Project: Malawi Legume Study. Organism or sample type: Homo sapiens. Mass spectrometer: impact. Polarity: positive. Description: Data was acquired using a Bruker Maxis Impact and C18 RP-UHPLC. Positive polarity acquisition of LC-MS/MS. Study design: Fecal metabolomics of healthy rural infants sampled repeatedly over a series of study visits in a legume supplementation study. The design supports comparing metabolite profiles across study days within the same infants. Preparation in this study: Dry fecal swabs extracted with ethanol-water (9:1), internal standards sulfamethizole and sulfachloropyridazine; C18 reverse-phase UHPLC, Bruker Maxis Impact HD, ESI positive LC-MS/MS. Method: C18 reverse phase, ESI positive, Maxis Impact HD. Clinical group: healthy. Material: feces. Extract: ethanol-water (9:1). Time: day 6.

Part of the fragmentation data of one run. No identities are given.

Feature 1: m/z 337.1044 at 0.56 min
mz|Relative
122.0605|4
168.0648|4
241.9644|4
252.8301|4
273.0775|6
307.0685|4
318.1723|5
331.2095|4
335.1867|4
337.1052|100

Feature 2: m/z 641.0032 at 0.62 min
mz|Relative
345.0097|39
452.0102|47
458.7908|33
520.0016|44
540.0035|52
545.1196|36
579.8676|44
602.0220|100
603.0344|43
641.0082|78

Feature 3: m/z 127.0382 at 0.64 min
mz|Relative
84.9365|6
84.9593|51
85.9609|4
98.9806|12
99.0086|6
102.9720|20
109.0133|7
110.0080|7
127.0384|100

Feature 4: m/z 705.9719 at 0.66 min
mz|Relative
330.8820|13
385.0130|9
422.9261|9
523.8864|9
597.9857|8
602.0240|33
643.4962|8
644.0115|100
644.9985|10
676.5212|11

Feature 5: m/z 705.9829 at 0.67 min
mz|Relative
229.0437|10
361.0854|9
515.0457|8
602.0291|14
622.0337|10
643.9045|10
644.0162|100
644.9960|8
685.9839|9
705.9783|64

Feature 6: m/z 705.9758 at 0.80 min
mz|Relative
84.9106|8
417.8915|8
460.2207|14
602.0141|12
603.0276|8
622.0076|12
622.0654|13
644.0069|100
645.0255|20
705.9855|26

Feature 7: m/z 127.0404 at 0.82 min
mz|Relative
84.0453|6
84.9598|34
85.9631|7
99.0050|8
107.0303|10
109.0444|5
118.9420|4
120.9818|6
127.0391|100

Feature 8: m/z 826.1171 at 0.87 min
mz|Relative
188.0702|29
203.0497|12
331.9584|10
477.9878|11
478.0501|12
540.0049|19
619.4994|7
622.0309|100
623.0359|17
644.0188|29

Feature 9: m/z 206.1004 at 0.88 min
mz|Relative
115.0524|4
118.0641|6
132.0822|4
144.0438|4
144.0834|8
146.0596|35
159.0928|12
160.0934|4
188.0707|100
189.0731|14

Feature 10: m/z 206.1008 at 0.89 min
mz|Relative
115.0559|3
118.0654|11
132.0799|8
143.0730|8
144.0791|13
146.0620|30
159.0902|8
170.0622|9
188.0698|100
189.0728|16

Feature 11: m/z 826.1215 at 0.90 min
mz|Relative
188.0687|30
205.0956|25
413.9724|6
455.9809|5
520.0058|5
594.6878|6
622.0292|100
623.0360|17
644.0051|9
685.9734|5

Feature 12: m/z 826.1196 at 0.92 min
mz|Relative
146.0637|6
188.0706|10
203.0479|15
205.0983|41
247.9385|11
248.9197|5
540.0082|6
622.0255|100
623.0269|13
644.0179|15

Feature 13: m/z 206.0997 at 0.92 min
mz|Relative
118.0638|17
132.0835|3
143.0712|4
144.0794|11
146.0604|36
147.0612|3
159.0906|15
170.0609|4
188.0704|100
189.0731|12

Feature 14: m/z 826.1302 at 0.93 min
mz|Relative
188.0304|6
188.0693|22
205.0995|17
206.0939|6
565.0510|7
622.0298|100
623.0265|15
624.0269|6
644.0038|16
746.9890|6

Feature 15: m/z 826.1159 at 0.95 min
mz|Relative
146.0615|20
188.0690|25
203.0529|18
205.0994|24
269.9355|10
372.0055|11
621.9753|15
622.0294|100
623.0114|20
644.0055|13

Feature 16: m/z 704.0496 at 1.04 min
mz|Relative
80.9449|9
280.9479|9
289.9401|9
484.9570|11
502.0150|10
509.9411|10
602.0192|32
622.0172|13
644.0096|100
645.0060|17

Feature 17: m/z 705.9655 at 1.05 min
mz|Relative
84.0809|17
330.3808|11
353.9651|15
551.9011|11
602.0262|23
622.0580|16
644.0112|100
645.0012|16
650.5025|10
705.9691|41

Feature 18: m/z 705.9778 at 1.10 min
mz|Relative
336.0261|5
484.8185|5
522.4201|6
602.0190|12
641.0050|6
643.9596|9
644.0121|100
645.0229|17
646.0194|8
705.9858|37

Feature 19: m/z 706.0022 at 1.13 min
mz|Relative
284.0109|7
336.9515|7
550.9640|7
602.0194|23
622.0396|11
643.7735|10
643.9195|8
643.9503|11
644.0159|100
645.0302|26

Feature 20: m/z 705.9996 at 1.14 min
mz|Relative
272.9773|8
399.2302|8
538.4228|9
548.9489|7
562.0208|11
602.0228|24
622.0401|18
623.0502|8
644.0093|100
645.0262|12

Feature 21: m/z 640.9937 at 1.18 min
mz|Relative
162.0592|15
246.9203|25
297.0020|12
309.1915|17
311.0008|13
400.9857|15
577.9694|14
602.0237|68
603.0138|13
640.9998|100

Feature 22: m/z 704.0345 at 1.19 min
mz|Relative
206.9671|8
299.1108|10
334.7313|10
417.9368|10
557.4633|7
582.0266|10
602.0260|7
643.9341|15
644.0068|100
645.0271|23

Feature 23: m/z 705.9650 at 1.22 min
mz|Relative
163.0079|7
265.9498|11
602.0154|14
622.0298|12
640.9875|14
643.7599|8
643.9401|9
644.0064|100
645.0017|18
645.0267|20

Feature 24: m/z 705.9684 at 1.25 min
mz|Relative
209.0376|7
277.0110|8
300.9663|7
331.9434|7
452.0512|7
602.0285|30
622.0243|10
644.0135|100
645.0321|19
650.0025|8

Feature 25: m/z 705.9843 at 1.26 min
mz|Relative
154.9417|5
212.9156|5
261.0371|4
270.9853|4
385.0096|4
555.0469|5
602.0116|16
622.0185|5
644.0120|100
645.0096|11

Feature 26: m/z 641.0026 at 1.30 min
mz|Relative
203.0275|10
263.0014|9
331.9399|10
546.2413|11
582.0092|11
601.9803|10
602.0328|24
602.9026|12
628.0051|9
641.0026|100

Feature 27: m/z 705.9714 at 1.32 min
mz|Relative
82.9473|8
392.1685|6
444.7681|7
554.0110|9
581.8387|6
602.0196|12
640.7989|8
644.0080|100
645.0012|10
705.9729|17

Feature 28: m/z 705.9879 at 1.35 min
mz|Relative
236.8668|5
288.9384|5
333.8084|6
526.7767|5
602.0279|14
622.0259|10
623.0261|5
644.0109|100
645.0092|20
705.9846|50

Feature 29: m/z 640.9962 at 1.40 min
mz|Relative
457.0606|9
470.8914|15
498.0011|10
517.7764|11
517.9990|13
558.2579|11
562.0070|19
602.0154|25
639.3566|10
641.0044|100

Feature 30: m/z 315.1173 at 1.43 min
mz|Relative
131.0844|7
149.0260|7
149.0619|100
150.0608|18
151.0133|8
151.0670|7
197.0210|7
216.9878|12
229.1299|7
282.8958|7

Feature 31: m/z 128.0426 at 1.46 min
mz|Relative
84.9616|51
87.0557|49
87.9911|58
109.0277|36
116.9691|49
128.0448|100

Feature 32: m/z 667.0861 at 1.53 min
mz|Relative
331.9482|7
393.9672|6
396.9646|6
457.9788|6
475.9967|6
540.0045|14
602.0330|6
622.0280|100
623.0333|24
624.0377|6

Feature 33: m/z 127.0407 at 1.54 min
mz|Relative
84.9593|50
102.9704|11
105.0186|4
110.0639|3
111.9976|6
116.0017|4
120.9794|5
127.0379|100

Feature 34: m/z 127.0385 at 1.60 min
mz|Relative
84.0459|6
84.9594|55
102.9713|10
109.0301|13
110.0582|14
116.9700|5
127.0374|100

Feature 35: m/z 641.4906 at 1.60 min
mz|Relative
213.9033|20
336.9428|28
395.9855|25
464.0182|17
529.0083|17
540.0095|28
572.0316|15
583.0189|26
602.0257|100
631.1462|20

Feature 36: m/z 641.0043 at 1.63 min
mz|Relative
243.9415|17
290.9250|16
307.0428|20
462.0471|16
465.4042|18
474.1839|21
530.8173|17
602.0157|43
622.0483|21
641.0081|100

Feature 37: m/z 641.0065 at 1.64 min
mz|Relative
129.0561|19
284.9557|18
414.0401|18
541.9979|22
563.0181|21
598.5694|18
602.0213|100
603.0215|20
630.9543|21
641.0084|63

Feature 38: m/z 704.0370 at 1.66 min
mz|Relative
288.9539|9
331.0193|10
365.8785|8
491.9657|8
558.0260|16
582.0174|8
602.0380|16
622.0018|9
644.0083|100
644.9932|11

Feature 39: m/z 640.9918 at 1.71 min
mz|Relative
229.9442|14
288.8628|14
465.0697|14
502.0048|14
541.4181|14
562.0202|17
582.0143|26
597.9544|23
602.0242|100
639.3317|18

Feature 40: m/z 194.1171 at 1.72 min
mz|Relative
118.9450|29
135.0406|100
136.0556|47
148.9565|51
151.9491|32
152.9576|29
156.9926|58
173.0103|33
177.0152|36
192.0470|38

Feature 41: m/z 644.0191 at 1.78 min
mz|Relative
294.9487|2
373.9619|2
432.3532|3
538.5771|2
602.0239|9
603.0092|2
641.0050|12
641.5054|3
642.0020|3
644.0098|100

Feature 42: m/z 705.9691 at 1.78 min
mz|Relative
243.0523|6
244.9503|6
475.9843|6
529.9548|7
535.4362|7
602.0208|28
622.0352|11
627.6368|6
644.0048|100
645.0267|12

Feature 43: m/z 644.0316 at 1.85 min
mz|Relative
192.0830|24
243.9459|25
333.9487|21
336.9382|22
347.9445|25
481.9752|20
582.0261|26
602.0107|43
641.0043|100
641.4979|66

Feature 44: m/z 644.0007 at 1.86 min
mz|Relative
279.0161|22
279.9525|23
313.0074|20
330.2058|24
330.9305|21
453.6848|21
545.0079|18
559.0023|20
602.0247|37
641.0010|100

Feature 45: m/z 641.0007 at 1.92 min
mz|Relative
184.0326|12
222.9757|13
269.9422|13
393.9785|13
415.9690|12
497.0958|14
530.9669|12
540.0076|17
602.0229|87
641.0037|100

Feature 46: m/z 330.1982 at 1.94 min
mz|Relative
86.0986|31
156.0796|100
183.1490|46
195.1158|32
211.1446|70
212.1465|31
225.1297|40
274.1562|42
312.1946|27
330.1999|35

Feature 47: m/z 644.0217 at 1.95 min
mz|Relative
507.5040|4
518.0111|3
582.0048|2
582.8433|3
602.0211|8
625.1569|3
638.5374|3
641.0076|11
641.5104|5
644.0126|100

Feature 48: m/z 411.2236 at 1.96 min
mz|Relative
156.0762|19
212.1291|21
309.1798|13
352.1993|11
393.2126|100
393.7101|36
394.2127|23
394.7152|15
402.2237|17
411.2252|16

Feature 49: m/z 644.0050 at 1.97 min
mz|Relative
330.1976|2
444.2021|2
508.1238|2
517.9972|2
593.9225|2
602.0154|6
622.0104|2
640.9984|14
641.5123|3
644.0109|100

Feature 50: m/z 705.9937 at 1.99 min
mz|Relative
313.9854|7
387.8990|9
436.9188|9
457.9818|8
499.0011|8
602.0239|12
621.3801|7
644.0142|100
645.0114|11
705.9895|20

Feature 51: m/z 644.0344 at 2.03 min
mz|Relative
206.9711|11
247.9316|9
285.9097|7
478.5488|8
518.0048|8
602.0246|31
622.0469|15
640.9997|100
641.4985|26
642.0122|19

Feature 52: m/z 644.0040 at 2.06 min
mz|Relative
211.9721|2
361.2333|3
518.0145|2
602.0312|10
603.0309|2
621.9117|3
640.9252|3
641.0043|22
641.5084|15
644.0089|100

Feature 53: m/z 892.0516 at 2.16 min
mz|Relative
156.0127|26
157.0119|4
271.0309|49
272.0331|8
273.0306|5
417.4268|4
477.9872|4
540.0016|9
622.0284|100
623.0260|15

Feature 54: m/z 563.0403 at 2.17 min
mz|Relative
85.0274|6
156.0000|9
207.0293|7
287.9453|7
292.9733|12
293.0146|100
294.0211|15
295.0115|18
311.0172|7
400.4782|7

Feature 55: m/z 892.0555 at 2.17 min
mz|Relative
156.0119|15
269.9347|4
271.0336|45
272.0357|6
477.9862|4
540.0124|9
541.0191|4
621.9639|4
622.0300|100
623.0338|15

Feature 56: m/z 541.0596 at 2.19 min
mz|Relative
116.0278|7
148.9036|7
156.0118|49
271.0308|100
272.0312|24
273.0303|15
302.1817|5
422.9327|5
474.5077|5
538.3109|5

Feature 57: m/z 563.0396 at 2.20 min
mz|Relative
208.9229|5
291.2484|5
292.9588|5
293.0140|100
293.9736|5
294.0126|20
295.0104|17
311.0220|16
429.0271|5
561.3293|6

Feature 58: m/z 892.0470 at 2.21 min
mz|Relative
156.0125|12
271.0306|49
272.0311|4
273.0332|8
331.9514|5
475.9964|4
540.0148|7
622.0272|100
623.0394|9
644.0173|6

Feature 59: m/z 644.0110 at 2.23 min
mz|Relative
289.9442|3
365.0017|3
437.0211|2
535.1769|2
541.9497|2
568.8613|3
602.0273|9
640.9998|10
641.4960|5
644.0118|100

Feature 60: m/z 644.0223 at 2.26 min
mz|Relative
168.0615|29
273.1055|16
420.1110|15
533.6246|16
601.0718|16
602.0131|31
602.0646|19
622.0356|37
641.0027|100
641.5046|57

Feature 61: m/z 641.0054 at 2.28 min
mz|Relative
268.9277|8
320.0774|8
339.2230|9
395.1325|8
476.0905|8
520.0068|11
602.0198|57
622.0308|14
624.9302|9
641.0035|100

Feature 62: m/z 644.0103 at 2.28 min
mz|Relative
147.0425|3
331.1653|3
415.9533|2
518.0052|2
531.9451|2
602.0240|9
641.0053|17
641.5012|6
642.0034|4
644.0125|100

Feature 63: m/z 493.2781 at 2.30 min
mz|Relative
145.0151|8
147.0452|13
155.1129|13
209.0419|10
348.1260|10
357.2453|9
377.2064|13
419.4897|9
465.5049|9
493.2747|100

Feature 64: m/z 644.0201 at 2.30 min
mz|Relative
316.9474|33
434.9531|37
479.0164|34
517.9930|35
539.0010|48
582.0145|42
582.2346|33
602.0188|100
641.0035|91
641.5037|76

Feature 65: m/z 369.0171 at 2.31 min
mz|Relative
213.9944|79
217.0221|63
265.9453|90
295.1857|75
304.0182|67
318.0025|65
343.0609|65
348.3452|79
356.1066|73
367.1873|100

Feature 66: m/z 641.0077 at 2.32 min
mz|Relative
164.0152|20
317.1266|21
540.0024|24
582.0187|31
602.0229|88
603.0148|21
619.9650|20
622.0477|24
630.9886|26
641.0065|100

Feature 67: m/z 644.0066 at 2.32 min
mz|Relative
186.0838|3
290.0088|4
339.2300|3
348.8962|3
414.0069|3
538.6039|3
602.0145|6
641.0004|14
641.5161|4
644.0103|100

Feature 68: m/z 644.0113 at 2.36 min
mz|Relative
125.9916|4
206.9699|3
212.9185|3
298.9641|3
313.9989|3
566.9196|2
602.0078|8
640.8990|3
641.0013|15
644.0111|100

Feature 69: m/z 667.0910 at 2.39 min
mz|Relative
185.9453|15
274.9316|10
313.0288|11
378.9348|8
379.0603|10
418.0447|9
498.9142|10
621.9777|10
622.0280|100
623.0352|38

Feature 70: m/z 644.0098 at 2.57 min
mz|Relative
245.9868|4
345.3923|4
394.0597|4
474.8914|4
602.0316|11
603.0319|9
624.0238|5
641.0085|39
641.5028|10
644.0091|100

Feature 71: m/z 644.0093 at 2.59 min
mz|Relative
490.4483|3
552.6766|4
597.9912|3
602.0222|14
622.0382|4
640.9579|4
641.0070|20
641.5117|13
642.0059|4
644.0145|100

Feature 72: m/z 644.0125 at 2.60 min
mz|Relative
319.3453|4
455.4745|5
517.6147|4
538.0126|4
590.7975|4
602.0228|22
617.9728|5
641.0090|17
641.5078|11
644.0092|100

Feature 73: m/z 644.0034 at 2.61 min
mz|Relative
330.1709|21
546.1691|20
548.5102|25
582.0389|24
590.1251|20
602.0176|59
622.0129|20
641.0045|100
641.5098|38
641.7606|21

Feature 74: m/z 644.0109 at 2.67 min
mz|Relative
213.1244|1
494.5519|1
538.3642|1
587.3779|1
602.0241|3
622.0336|2
641.0046|14
641.5109|4
641.9988|1
644.0126|100

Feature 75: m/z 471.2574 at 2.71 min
mz|Relative
145.0249|30
177.0554|100
206.1165|26
207.1250|18
211.0733|16
237.1299|17
254.1275|15
294.2267|18
295.2163|16
324.2289|27

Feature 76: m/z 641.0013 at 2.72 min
mz|Relative
239.0067|20
284.1123|20
334.9722|21
485.8883|21
497.8578|21
542.0019|20
580.1151|23
602.0172|87
602.9769|21
641.0046|100

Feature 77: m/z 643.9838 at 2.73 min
mz|Relative
296.1008|21
485.7364|20
489.9800|18
507.4866|17
517.9953|18
602.0206|28
603.0582|25
641.0032|100
641.5060|58
641.9794|25

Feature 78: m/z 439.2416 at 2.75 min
mz|Relative
147.0432|100
148.0479|10
204.1034|39
205.1094|13
218.1247|9
221.1275|10
274.1930|9
275.1738|14
292.2023|51
439.2448|51

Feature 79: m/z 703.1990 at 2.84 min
mz|Relative
120.0794|10
162.0576|12
363.1237|9
447.1796|9
602.0300|9
622.0269|19
637.1752|11
644.0125|100
645.0280|22
703.2018|13

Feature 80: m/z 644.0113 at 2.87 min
mz|Relative
159.0908|2
265.9535|3
351.7776|3
371.9869|2
491.2336|2
602.0204|9
641.0066|20
641.5009|5
641.9911|3
644.0121|100

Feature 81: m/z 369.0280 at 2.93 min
mz|Relative
206.9636|42
246.9222|58
247.9259|51
261.0685|49
320.6666|55
348.0060|100
348.1225|44
359.0063|71
360.0160|43
367.0876|53

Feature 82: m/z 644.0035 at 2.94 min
mz|Relative
285.9442|2
311.9503|3
326.0105|2
444.4958|2
602.0262|8
604.0180|2
622.0380|2
641.0000|11
641.5013|6
644.0106|100

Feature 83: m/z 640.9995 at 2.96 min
mz|Relative
159.9488|21
230.1157|17
517.9965|19
519.9815|18
535.9708|17
540.2824|17
543.7690|22
582.0110|28
602.0211|59
641.0069|100

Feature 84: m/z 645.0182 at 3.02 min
mz|Relative
233.8965|49
250.9115|55
263.0311|57
325.9464|49
413.2860|48
500.4670|48
513.1016|58
603.0305|58
641.5117|100
642.0024|65

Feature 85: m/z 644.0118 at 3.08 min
mz|Relative
183.0104|3
413.0753|3
479.6808|3
488.0412|4
540.0151|3
602.0331|14
603.0210|4
641.0029|18
641.4988|8
644.0134|100

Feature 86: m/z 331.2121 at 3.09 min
mz|Relative
89.0570|7
98.9861|8
149.0597|25
193.0466|6
233.0768|6
284.9373|5
295.2202|7
309.0121|6
329.1888|7
331.2094|100

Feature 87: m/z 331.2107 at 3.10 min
mz|Relative
149.0578|16
157.0197|4
165.1259|4
226.1814|4
232.9326|5
284.8578|4
288.8878|5
329.1598|6
329.1960|10
331.2083|100

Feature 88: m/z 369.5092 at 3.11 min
mz|Relative
149.1329|55
247.9353|100
288.9276|63
296.0558|69
297.9912|63
309.9507|77
348.0212|68
349.0091|75
358.0132|72
360.0114|65

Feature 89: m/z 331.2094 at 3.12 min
mz|Relative
95.0461|4
149.0585|18
215.0210|4
219.0780|5
259.2248|4
264.0695|4
274.1840|4
308.9014|5
329.1956|11
331.2090|100

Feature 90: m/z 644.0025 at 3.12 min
mz|Relative
152.9688|6
179.0147|4
457.9852|4
488.0100|5
523.2537|4
602.0328|7
622.0278|7
640.9986|16
641.5055|6
644.0103|100

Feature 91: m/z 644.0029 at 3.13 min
mz|Relative
86.0969|3
195.1114|3
513.4766|3
516.2755|3
538.0317|3
602.0233|8
622.0364|5
641.0000|19
641.5202|8
644.0089|100

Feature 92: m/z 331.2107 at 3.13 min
mz|Relative
137.0496|4
149.0074|3
149.0618|14
176.0854|3
178.8886|5
256.9260|5
269.1527|4
283.9865|4
329.1953|14
331.2088|100

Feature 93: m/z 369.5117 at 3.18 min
mz|Relative
243.9366|68
247.9361|72
265.9433|81
274.9374|81
311.1389|77
311.9567|72
337.0587|66
337.9977|100
339.4080|96
348.6901|66

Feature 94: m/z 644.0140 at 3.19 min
mz|Relative
250.1602|3
310.9373|5
313.9456|3
538.0077|3
602.0198|9
603.0186|3
622.0375|3
641.0125|14
642.0562|3
644.0102|100

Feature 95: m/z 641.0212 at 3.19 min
mz|Relative
196.0518|44
253.9292|43
257.9529|42
307.9868|48
477.9863|45
514.0912|44
553.0302|44
583.0136|43
602.0319|100
639.3558|57

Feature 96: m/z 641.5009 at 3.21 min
mz|Relative
207.9523|29
278.0689|33
299.1388|32
348.9550|35
373.9555|41
381.8888|36
504.2038|43
602.0101|100
602.0629|36
627.8915|32

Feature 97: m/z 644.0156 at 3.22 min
mz|Relative
147.0416|2
540.0042|2
554.2173|2
599.7889|2
602.0361|6
641.0040|13
641.5048|6
642.0052|2
642.5025|2
644.0110|100

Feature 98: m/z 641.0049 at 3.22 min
mz|Relative
177.0585|18
206.8399|20
312.9433|23
351.9633|19
406.4783|19
563.1350|19
582.0149|28
602.0195|70
622.0255|19
640.9974|100

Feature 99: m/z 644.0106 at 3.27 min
mz|Relative
187.0637|3
212.9195|3
254.8271|3
281.9486|3
600.1368|3
602.0215|5
603.0223|3
641.0060|22
641.4873|7
644.0090|100

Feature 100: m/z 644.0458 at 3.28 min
mz|Relative
190.0596|28
304.9268|20
347.1776|23
443.8770|28
478.7998|28
528.6418|28
537.5671|23
602.0188|86
641.0058|100
641.5153|88
